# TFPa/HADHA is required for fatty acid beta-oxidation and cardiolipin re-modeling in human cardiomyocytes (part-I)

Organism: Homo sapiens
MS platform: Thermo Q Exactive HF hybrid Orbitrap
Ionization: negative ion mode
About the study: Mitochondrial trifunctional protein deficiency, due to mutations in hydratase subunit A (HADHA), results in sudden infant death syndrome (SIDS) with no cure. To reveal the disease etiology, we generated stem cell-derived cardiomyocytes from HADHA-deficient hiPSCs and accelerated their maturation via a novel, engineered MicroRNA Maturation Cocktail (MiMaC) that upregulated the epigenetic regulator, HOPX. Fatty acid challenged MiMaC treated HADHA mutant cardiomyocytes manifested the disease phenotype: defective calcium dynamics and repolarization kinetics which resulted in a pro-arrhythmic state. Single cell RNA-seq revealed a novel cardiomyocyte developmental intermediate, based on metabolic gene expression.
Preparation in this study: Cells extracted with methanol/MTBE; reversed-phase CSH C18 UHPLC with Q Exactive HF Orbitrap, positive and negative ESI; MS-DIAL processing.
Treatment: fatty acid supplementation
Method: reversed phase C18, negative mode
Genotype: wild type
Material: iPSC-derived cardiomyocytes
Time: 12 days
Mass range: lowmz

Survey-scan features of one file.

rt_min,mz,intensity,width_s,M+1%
8.40,146.965,9.4e5,10,-
8.40,243.953,2.9e5,9,-
8.40,223.020,1.2e5,8,-
8.40,820.643,1.2e5,3,-
8.42,119.946,3.0e5,10,-
8.42,276.992,1.8e5,10,-
8.42,117.927,1.5e5,16,-
8.42,141.052,1.4e5,9,-
8.42,262.976,1.2e5,8,-
8.42,291.008,1.2e5,6,-
8.43,115.075,1.2e5,30,-
8.44,220.020,2.5e5,14,-
8.44,160.979,1.6e5,13,-
8.44,212.053,1.5e5,4,-
8.45,114.935,2.3e5,16,-
8.45,116.971,1.8e5,10,-
8.45,215.896,1.2e5,3,-
8.45,116.927,1.2e6,4,-
8.45,749.496,2.5e5,8,110
8.46,158.938,2.6e5,14,-
8.47,134.893,9.3e5,4,-
8.47,174.954,1.3e5,6,-
8.47,736.990,3.5e5,6,-
8.47,712.484,1.7e5,3,-
8.49,212.925,2.0e5,5,-
8.49,211.229,2.0e5,5,-
8.49,226.090,1.6e5,4,-
8.50,263.950,2.0e5,7,-
8.50,208.354,1.2e5,7,-
8.52,135.894,1.4e5,7,-
8.52,212.052,1.4e5,3,-
8.52,711.480,3.5e5,6,103
8.54,212.135,3.7e5,4,-
8.54,298.130,3.0e5,13,-
8.54,473.283,2.1e5,11,-
8.54,763.578,1.7e5,10,-
8.54,465.326,1.7e5,6,-
8.55,215.898,1.4e5,15,-
8.55,493.360,2.8e5,10,29
8.55,255.073,2.0e5,10,-
8.55,405.304,1.9e5,17,-
8.56,492.362,1.1e6,14,-
8.56,464.331,6.7e5,10,-
8.56,819.640,4.0e5,7,66
8.56,805.625,3.2e5,9,57
8.56,359.154,2.6e5,13,-
8.56,777.593,2.4e5,9,77
8.56,383.175,2.0e5,11,-
8.56,891.680,1.7e5,5,57
8.56,339.200,1.6e5,19,-
8.56,294.180,1.4e5,10,-
8.56,620.465,1.4e5,6,-
8.56,256.083,1.4e5,7,-
8.56,606.449,1.2e5,4,-
8.56,759.620,1.2e5,2,37
8.56,150.001,1.2e5,14,-
8.57,113.060,1.2e5,3,-
8.58,339.233,1.4e5,13,-
8.58,577.415,1.7e5,9,-
8.59,737.998,1.2e6,7,-
8.59,155.070,1.5e5,16,-
8.59,297.244,1.2e5,6,-
8.61,212.926,2.0e5,4,-
8.61,211.227,2.0e5,3,-
8.61,123.055,1.2e5,9,-
8.61,115.920,1.2e6,3,-
8.61,208.351,1.4e5,12,-
8.62,739.001,2.2e5,6,-
8.63,212.131,8.0e5,16,-
8.63,369.159,1.5e5,15,-
8.63,139.006,6.3e5,20,-
8.63,118.040,4.1e5,70,-
8.64,116.927,8.2e5,3,-
8.64,136.891,4.9e5,4,-
8.64,109.040,3.6e5,212,-
8.64,135.894,2.0e5,4,-
8.64,122.035,1.9e5,107,-
8.64,239.059,1.8e5,4,-
8.64,145.051,1.4e5,11,-
8.64,313.079,1.3e5,3,-
8.65,134.894,1.1e6,3,-
8.65,212.016,6.7e5,6,-
8.65,136.051,1.2e5,5,-
8.66,507.515,1.0e6,5,42
8.67,135.035,1.7e5,21,-
8.68,132.019,3.9e5,176,-
8.68,680.657,1.9e5,4,49
8.69,694.673,1.6e5,4,62
8.70,160.979,1.5e5,11,-
8.71,209.004,1.6e5,15,-
8.71,118.003,1.6e5,94,-
8.72,212.926,1.7e5,4,-
8.72,116.971,2.4e5,11,-
8.72,212.056,2.2e5,5,-
8.72,291.008,1.5e5,9,-
8.72,129.975,1.3e5,9,-
8.74,212.128,5.9e5,2,-
8.74,119.946,3.4e5,11,-
8.74,143.990,1.6e5,11,-
8.74,262.976,1.5e5,5,-
8.74,212.016,7.0e5,4,8
8.74,751.005,1.7e5,10,77
8.74,121.943,1.2e5,10,-
8.75,215.897,1.5e5,9,-
8.76,212.052,1.4e5,3,-
8.77,101.933,1.1e6,18,-
8.77,102.956,1.2e5,9,-
8.77,243.953,3.6e5,10,-
8.77,508.350,1.2e5,7,-
8.78,146.965,1.1e6,11,-
8.78,139.006,4.1e5,3,-
8.78,114.935,2.7e5,113,-
8.78,370.244,1.6e5,10,-
8.79,750.503,1.6e5,8,-
8.79,919.604,1.3e5,6,80
8.80,211.228,2.1e5,3,-
8.80,212.926,2.0e5,4,-
8.80,276.992,2.1e5,9,-
8.80,146.024,1.5e5,9,-
8.80,899.671,1.4e5,3,33
8.81,212.048,1.2e5,2,-
8.82,909.700,2.2e5,3,46
8.82,113.060,1.2e5,4,-
8.83,134.893,5.4e5,2,-
8.83,481.331,1.6e5,15,-
8.83,212.129,6.7e5,2,-
8.83,712.990,2.1e5,6,-
8.84,212.016,6.1e5,4,-
8.85,329.191,1.2e5,4,-
8.86,135.894,1.7e5,2,-
8.86,135.035,1.5e5,5,-
8.88,725.496,1.2e6,6,96
8.88,345.138,2.0e5,12,-
8.88,712.488,2.0e5,7,-
8.88,493.359,1.9e5,13,-
8.88,619.462,1.7e5,7,-
8.88,877.664,1.7e5,3,-
8.88,777.593,1.6e5,16,-
8.88,763.578,1.5e5,9,-
8.88,465.327,1.3e5,2,-
8.88,417.322,1.2e5,4,-
8.89,273.979,1.5e5,14,-
8.89,806.627,1.3e5,10,34
8.89,891.680,1.2e5,3,-
8.89,211.227,2.0e5,4,-
8.92,605.447,1.4e5,7,-
8.92,239.095,1.2e5,2,-
8.92,739.006,8.0e5,7,-
8.92,212.019,7.9e5,11,-
8.94,255.073,1.6e5,5,-
8.94,215.900,1.4e5,9,-
8.94,208.350,1.3e5,14,-
8.94,738.504,7.6e5,7,55
8.94,136.891,6.8e5,3,-
8.94,263.950,2.2e5,12,-
8.94,740.009,1.6e5,5,-
8.94,383.175,1.6e5,13,-
8.94,369.159,1.5e5,11,-
8.95,139.006,6.4e5,10,-
8.95,212.128,6.4e5,4,-
8.95,751.512,3.2e5,4,64
8.95,805.625,2.4e5,9,-
8.95,820.643,1.9e5,9,48
8.95,473.283,1.6e5,9,-
8.95,339.200,1.6e5,8,-
8.95,290.969,1.4e5,9,-
8.95,577.415,1.2e5,3,-
8.96,212.056,2.0e5,8,-
8.96,136.051,1.2e5,7,-
8.97,101.933,8.8e5,6,-
8.97,212.100,1.5e5,10,-
8.97,212.134,5.9e5,4,-
8.97,795.597,1.4e5,2,35
9.00,212.018,7.7e5,5,-
9.00,212.052,1.4e5,12,-
9.03,112.984,1.1e6,7,-
9.03,212.131,8.2e5,5,10
9.03,394.263,7.4e5,55,-
9.03,139.006,4.5e5,4,-
9.03,212.022,3.7e5,7,-
9.03,370.244,2.5e5,8,-
9.03,705.554,1.3e5,4,35
9.03,469.266,1.3e5,11,-
9.05,121.943,1.7e5,12,-
9.06,481.331,1.9e5,16,46
9.08,129.975,1.5e5,8,-
9.08,212.097,1.4e5,9,-
9.09,208.353,1.3e5,4,-
9.09,171.066,1.3e5,3,-
9.10,211.227,2.0e5,2,-
9.10,215.896,1.3e5,5,-
9.10,111.019,1.2e5,6,-
9.10,116.933,1.5e5,8,-
9.12,112.984,1.0e6,6,-
9.12,212.134,4.1e5,3,-
9.13,212.052,1.3e5,5,-
9.13,211.230,1.2e5,4,-
9.13,344.979,1.7e5,5,-
9.13,919.603,1.3e5,10,-
9.14,395.266,1.6e5,5,-
9.14,215.900,1.3e5,6,-
9.15,212.021,5.6e5,3,-
9.15,130.040,3.7e5,178,-
9.15,134.035,2.1e5,95,-
9.15,713.496,1.8e5,5,-
9.16,212.128,6.4e5,5,-
9.17,101.933,1.0e6,14,-
9.18,212.056,2.3e5,14,-
9.18,212.018,7.9e5,8,-
9.18,158.938,2.4e5,8,-
9.18,726.504,2.3e5,6,-
9.19,713.998,1.7e5,5,-
9.19,178.061,1.7e5,4,-
9.19,215.897,1.5e5,5,-
9.20,212.134,6.4e5,3,-
9.20,208.351,1.4e5,7,-
9.21,211.229,2.7e5,4,-
9.21,212.926,2.6e5,5,-
9.21,727.005,2.0e5,6,67
9.21,116.927,1.1e6,4,-
9.21,105.045,1.2e5,10,-
9.22,740.013,2.2e5,5,-
9.22,369.159,1.2e5,4,-
9.23,134.894,2.9e5,6,-
9.23,294.180,1.2e5,5,-
9.23,128.034,1.2e5,3,-
9.24,805.625,2.1e5,7,-
9.24,212.016,6.9e5,5,-
9.25,141.018,1.2e5,3,-
9.26,819.641,3.5e5,6,51
9.26,619.462,1.9e5,4,64
9.26,383.175,1.3e5,14,-
9.26,239.059,1.2e5,4,-
9.26,270.975,1.2e5,4,-
9.26,877.664,1.2e5,6,-
9.26,116.927,1.2e6,4,-
9.26,112.984,1.2e6,9,-
9.26,101.933,1.1e6,13,-
9.26,212.019,8.0e5,6,-
9.26,139.006,5.1e5,20,-
9.26,507.374,2.5e5,6,41
9.26,739.512,2.5e5,5,-
9.26,245.068,2.1e5,8,-
9.26,493.360,2.0e5,8,-
9.26,150.001,1.8e5,6,-
9.26,127.037,1.8e5,3,-
9.26,359.154,1.7e5,11,-
9.26,394.288,1.6e5,6,-
9.26,577.415,1.6e5,5,-
9.26,117.045,1.6e5,9,-
9.26,891.680,1.6e5,4,64
9.26,806.628,1.6e5,4,-
9.26,329.191,1.5e5,2,-
9.26,317.161,1.5e5,2,-
9.26,862.683,1.5e5,3,-
9.26,345.138,1.4e5,5,-
9.26,363.257,1.3e5,6,-
9.26,933.727,1.3e5,2,56
9.26,861.679,1.3e5,3,-
9.26,185.082,1.3e5,5,-
9.26,777.594,1.3e5,5,-
9.26,417.322,1.2e5,5,-
9.26,391.259,1.2e5,10,-
9.27,465.327,1.3e5,4,-
9.27,403.307,1.2e5,5,-
9.31,212.055,2.4e5,5,-
9.32,116.933,1.3e5,20,-
9.32,208.354,1.2e5,7,-
9.32,212.097,1.4e5,4,-
9.34,172.993,1.2e5,3,-
9.38,112.984,1.1e6,3,-
9.39,102.931,3.7e5,80,-
9.39,120.056,4.0e5,144,-
9.39,187.009,2.5e5,138,-
9.40,212.926,1.9e5,7,-
9.40,211.229,1.7e5,4,-
9.43,112.984,1.2e6,6,-
9.43,212.093,2.6e5,6,-
9.44,212.131,7.6e5,5,-
9.45,101.933,1.1e6,5,-
9.45,212.056,2.2e5,11,-
9.47,128.034,1.2e5,6,-
9.48,212.128,5.7e5,3,-
9.49,141.052,2.2e5,36,-
9.49,160.979,1.8e5,28,-
9.50,117.927,1.8e5,37,-
9.50,705.553,1.2e5,4,-
9.50,212.132,7.1e5,7,11
9.52,215.896,1.3e5,4,-
9.52,208.353,1.2e5,6,-
9.53,212.016,6.9e5,6,-
9.53,139.006,4.8e5,10,-
9.53,212.924,1.2e5,3,-
9.53,239.095,1.2e5,4,-
9.55,373.011,1.3e5,3,-
9.56,116.920,3.4e5,73,-
9.56,820.644,2.0e5,14,-
9.56,795.596,1.2e5,6,-
9.58,112.984,1.1e6,5,-
9.58,100.925,1.3e5,7,-
9.58,806.627,1.3e5,6,-
9.58,172.957,1.2e5,17,-
9.59,220.020,2.9e5,61,-
9.59,577.415,1.5e5,14,-
9.59,137.035,1.2e5,2,-
9.60,112.984,1.2e6,2,-
9.60,469.266,1.5e5,24,-
9.60,145.051,1.4e5,4,-
9.62,212.100,1.2e5,5,-
9.63,212.926,1.8e5,2,-
9.63,211.228,1.6e5,5,-
9.64,212.128,6.3e5,4,-
9.65,369.241,1.0e6,78,-
9.65,139.006,5.3e5,13,-
9.65,339.200,2.4e5,6,-
9.65,142.040,2.0e5,22,-
9.65,493.360,1.9e5,12,-
9.65,383.175,1.8e5,14,-
9.65,417.322,1.6e5,6,-
9.65,171.067,1.5e5,8,-
9.65,208.350,1.4e5,11,-
9.65,391.259,1.3e5,14,-
9.66,508.350,1.5e5,5,-
9.66,329.191,1.2e5,4,-
9.66,877.666,1.2e5,2,-
9.70,270.975,1.5e5,7,-
9.71,891.680,1.9e5,8,-
9.71,107.024,1.7e5,62,-
9.71,821.643,1.2e5,6,-
9.72,212.056,2.6e5,50,-
9.72,121.943,1.8e5,17,-
9.72,345.138,1.6e5,4,-
9.72,212.132,7.7e5,5,-
9.72,160.979,1.7e5,29,-
9.74,212.926,1.9e5,3,-
9.74,215.899,1.4e5,12,-
9.75,212.019,7.7e5,1,-
9.76,140.985,1.4e5,4,-
9.77,215.896,1.2e5,4,-
9.77,208.353,1.3e5,6,-
9.78,145.051,1.2e5,5,-
9.79,127.037,1.5e5,3,-
9.80,116.927,1.2e6,4,-
9.80,212.133,6.9e5,3,-
9.80,139.006,4.9e5,3,-
9.82,231.052,1.2e5,6,-
9.82,141.052,2.2e5,15,-
9.82,144.027,1.4e5,3,-
9.83,212.130,7.8e5,6,-
9.83,212.014,3.0e5,3,-
9.83,919.712,1.2e5,2,-
9.83,239.095,1.2e5,4,-
9.83,128.034,1.2e5,9,-
9.84,156.980,7.4e5,97,-
9.84,892.682,1.7e5,5,-
9.84,395.266,1.4e5,6,-
9.84,297.244,1.4e5,10,-
9.85,258.252,1.3e5,15,-
9.85,340.940,1.3e5,5,-
9.87,212.020,6.5e5,2,-
9.87,212.927,1.5e5,3,-
9.87,211.227,1.5e5,3,-
9.87,146.024,1.3e5,5,-
9.87,129.055,1.2e5,5,-
9.88,877.664,1.4e5,3,-
9.88,215.896,1.3e5,3,-
9.88,116.927,1.1e6,4,-
9.90,284.991,1.2e5,4,-
9.91,158.938,2.9e5,9,-
9.93,211.230,1.4e5,5,-
9.93,240.979,1.4e5,3,-
9.96,212.133,7.5e5,9,7
9.97,157.970,1.2e5,2,-
9.98,820.644,2.5e5,19,-
9.98,216.934,2.0e5,34,-
9.98,122.035,1.7e5,9,-
9.98,417.322,1.5e5,6,-
9.98,212.015,6.0e5,3,-
9.98,383.175,1.8e5,15,-
9.98,277.028,1.3e5,5,-
10.00,141.052,3.2e5,11,-
10.00,199.170,1.3e5,3,-
10.00,185.911,1.8e5,10,-
10.01,777.594,1.5e5,15,-
10.03,144.027,1.6e5,7,-
10.03,212.928,1.6e5,5,-
10.03,391.319,1.4e5,4,-
10.04,116.927,1.1e6,9,-
10.04,141.052,2.7e5,3,-
10.04,892.682,1.6e5,9,-
10.05,212.925,1.6e5,3,-
10.05,215.009,1.2e5,5,-
10.06,215.896,1.4e5,5,-
10.06,208.353,1.3e5,4,-
10.07,116.971,4.8e5,86,-
10.07,465.326,1.9e5,3,-
10.07,806.628,1.4e5,5,-
10.08,481.331,1.5e5,6,-
10.08,119.024,2.2e5,49,-
10.08,369.159,1.5e5,3,-
